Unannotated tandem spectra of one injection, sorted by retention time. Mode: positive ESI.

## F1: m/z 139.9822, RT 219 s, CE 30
139.982/643
116.966/1000
95.116/120
80.945/143

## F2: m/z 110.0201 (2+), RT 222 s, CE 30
183.852/904
180.697/846
174.401/892
152.846/916
135.361/849
98.917/1000
74.424/935
58.526/784
52.945/830

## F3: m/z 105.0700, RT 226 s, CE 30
101.655/786
92.656/781
78.580/841
71.884/1000

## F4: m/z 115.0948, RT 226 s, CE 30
89.562/893
78.462/890
55.070/1000

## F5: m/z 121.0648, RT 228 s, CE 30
94.181/1000
76.723/806
56.634/852

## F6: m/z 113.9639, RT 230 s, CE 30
102.565/412
97.427/523
97.421/489
94.200/342
81.210/382
68.557/1000
61.467/373
59.183/329

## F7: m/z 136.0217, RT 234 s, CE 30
136.022/1000
94.951/469
88.343/414
75.603/399
74.294/450
68.634/408
55.538/385

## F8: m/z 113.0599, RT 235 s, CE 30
94.235/969
63.755/1000

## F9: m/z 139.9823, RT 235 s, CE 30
139.982/480
116.966/1000
70.942/151
51.994/151

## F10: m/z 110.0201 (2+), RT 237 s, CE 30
138.247/953
100.452/728
82.680/1000
75.473/832
69.278/763

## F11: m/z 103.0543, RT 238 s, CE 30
68.066/921
63.015/911
52.515/1000

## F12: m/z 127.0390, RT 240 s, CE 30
97.427/680
69.056/1000

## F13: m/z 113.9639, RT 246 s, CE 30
97.425/779
70.079/1000
64.016/605
62.536/610
54.647/609

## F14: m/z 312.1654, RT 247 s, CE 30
147.813/682
136.076/1000
133.085/728
70.066/778

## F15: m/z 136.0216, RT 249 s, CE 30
136.022/1000
86.741/247
62.188/311
60.636/319
58.388/287
55.872/284
50.985/246

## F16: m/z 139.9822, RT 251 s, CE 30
139.982/501
116.966/1000
70.958/220
64.041/158

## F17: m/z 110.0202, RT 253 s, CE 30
97.428/787
90.369/925
84.080/1000
76.097/725

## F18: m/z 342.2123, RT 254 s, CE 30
342.207/1000
297.154/377
279.141/322
270.121/184
270.088/189
172.215/191
110.071/263
103.039/447
89.060/304
84.081/223
72.081/242
52.016/179

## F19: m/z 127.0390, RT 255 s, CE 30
107.925/1000
101.100/862
66.631/974

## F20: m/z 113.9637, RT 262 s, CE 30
102.072/917
85.051/1000
69.851/984

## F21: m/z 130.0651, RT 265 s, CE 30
124.726/896
110.184/1000
104.412/809
73.232/973

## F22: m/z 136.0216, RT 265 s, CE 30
136.021/916
107.912/330
97.423/521
78.718/296
69.027/1000
68.694/307
62.860/272
62.403/300
52.673/268
50.284/308

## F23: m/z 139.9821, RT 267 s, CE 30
139.982/794
125.580/217
123.179/199
116.966/1000
97.424/310
93.498/212
65.977/228
64.476/215

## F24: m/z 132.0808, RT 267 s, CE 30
112.093/792
89.619/832
77.638/755
73.878/783
72.938/877
70.597/957
67.804/759
59.234/1000

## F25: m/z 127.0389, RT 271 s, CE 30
112.188/356
108.159/340
97.425/692
93.347/329
73.452/340
70.858/355
68.817/403
68.646/1000
68.643/315
51.900/347

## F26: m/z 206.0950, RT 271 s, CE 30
190.076/31
189.074/1000
188.071/34
178.050/59
171.063/46
160.095/75
147.063/566
146.060/152
145.084/112
133.084/40
119.068/66
118.065/26

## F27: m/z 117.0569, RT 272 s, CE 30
95.115/910
82.533/912
72.968/1000
58.747/887

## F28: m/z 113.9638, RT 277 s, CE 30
99.489/289
97.429/325
97.423/694
68.262/639
68.258/1000
52.998/247
52.392/251
50.604/252

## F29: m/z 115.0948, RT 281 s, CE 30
109.322/438
106.494/351
97.425/627
84.374/436
79.467/377
69.243/1000
65.063/449

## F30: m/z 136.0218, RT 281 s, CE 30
136.022/1000
131.398/416
92.154/312
76.875/308

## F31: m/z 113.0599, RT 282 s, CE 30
97.425/747
81.851/353
68.477/1000
62.154/316

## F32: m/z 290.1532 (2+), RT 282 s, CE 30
537.551/104
418.248/170
417.246/757
328.157/116
304.161/154
260.890/105
248.132/215
241.130/127
221.127/120
201.997/101
184.533/109
133.619/101
132.102/144
127.039/280
116.071/117
112.329/115
112.087/156
109.029/149
104.066/118
97.029/234
96.031/126
86.097/692
85.029/1000
81.034/128
72.118/108
72.082/129
70.066/355
69.034/144

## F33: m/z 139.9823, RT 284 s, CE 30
139.982/900
128.079/326
116.966/1000
93.033/364

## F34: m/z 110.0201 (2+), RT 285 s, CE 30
188.110/607
179.633/824
154.413/590
70.058/484
70.010/1000
68.113/580

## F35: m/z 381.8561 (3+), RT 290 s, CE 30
772.304/87
631.327/61
529.266/141
528.764/252
520.261/70
501.256/63
500.757/106
500.251/236
443.230/163
392.710/130
381.857/278
376.515/180
376.182/218
375.854/112
369.850/59
259.105/62
255.145/96
221.128/64
216.097/62
156.077/719
145.061/303
120.081/159
117.066/259
116.071/70
112.087/67
110.071/1000
97.424/146
87.055/127

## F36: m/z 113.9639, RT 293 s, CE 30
104.442/1000
97.280/893
95.025/858
94.877/886
80.363/838
61.624/943
58.968/769

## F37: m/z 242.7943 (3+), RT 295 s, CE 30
625.070/146
462.479/138
442.645/140
340.694/136
320.669/180
320.171/212
265.227/153
260.636/196
215.081/438
197.128/215
179.103/253
152.107/130
146.060/180
133.197/126
123.118/140
118.065/231
116.070/235
102.091/402
86.097/521
84.045/341
74.319/127
70.065/234
67.197/142
60.045/1000

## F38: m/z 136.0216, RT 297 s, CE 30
136.021/1000
72.648/232
50.876/219

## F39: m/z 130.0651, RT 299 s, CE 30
109.167/228
97.424/454
68.521/1000

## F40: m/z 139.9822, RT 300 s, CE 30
139.982/750
116.966/1000
97.921/285
80.945/318

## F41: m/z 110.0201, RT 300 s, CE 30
108.016/652
71.102/732
69.770/1000
67.767/687
53.006/684

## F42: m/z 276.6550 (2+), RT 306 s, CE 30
439.526/76
403.197/188
360.713/84
244.647/132
240.135/128
188.105/114
186.091/140
153.829/63
136.076/299
132.102/145
129.102/444
97.425/120
86.097/1000
84.081/311
84.045/167
69.111/65
68.844/118
65.872/62

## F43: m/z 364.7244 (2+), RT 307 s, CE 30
567.809/141
538.749/151
526.308/332
498.308/174
483.815/125
349.797/153
347.167/485
270.193/183
263.660/197
247.345/137
237.742/139
225.171/206
213.075/133
188.500/133
186.320/125
151.983/322
132.102/402
117.565/140
101.071/144
99.273/135
98.488/123
97.425/177
86.097/1000
84.045/686
70.066/202
56.318/124
54.642/123

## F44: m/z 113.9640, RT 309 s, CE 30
109.038/990
60.107/1000
55.932/986
55.290/999

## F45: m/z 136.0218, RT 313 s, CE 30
136.022/1000
119.283/325
116.409/321

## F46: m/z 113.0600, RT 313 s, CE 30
70.687/1000

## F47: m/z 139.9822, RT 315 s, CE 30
139.982/656
132.418/277
116.966/1000
97.423/454
69.136/801
57.400/304
57.021/296

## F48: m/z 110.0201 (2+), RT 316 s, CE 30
220.029/596
183.867/583
132.002/600
123.007/595
106.634/562
99.443/481
97.016/497
82.670/458
74.283/504
69.772/1000
62.750/555
62.545/551
60.501/542
52.154/578

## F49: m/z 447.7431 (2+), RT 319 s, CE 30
724.529/104
681.349/141
680.345/327
679.267/84
652.353/124
567.262/118
447.743/294
359.017/74
280.472/92
264.775/86
244.778/82
215.139/1000
173.093/88
161.091/77
149.024/261
138.666/88
120.500/83
112.086/90
111.172/78
91.057/114
86.343/83
86.097/281
84.081/114
72.081/82
70.066/814

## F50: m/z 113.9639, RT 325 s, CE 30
109.348/894
108.757/897
82.576/1000
79.329/925
76.544/943
71.810/849
65.383/847
62.487/910
57.458/861

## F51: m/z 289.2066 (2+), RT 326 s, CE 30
435.314/190
434.311/1000
424.505/74
412.391/72
289.210/177
263.872/67
194.677/70
152.022/61
144.102/596
130.122/226
107.049/164
102.055/392
86.096/114
84.081/312
74.061/167
72.081/78
70.602/70
70.066/127
59.037/70
58.979/65
58.066/159

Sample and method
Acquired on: Thermo Scientific Q Exactive Plus
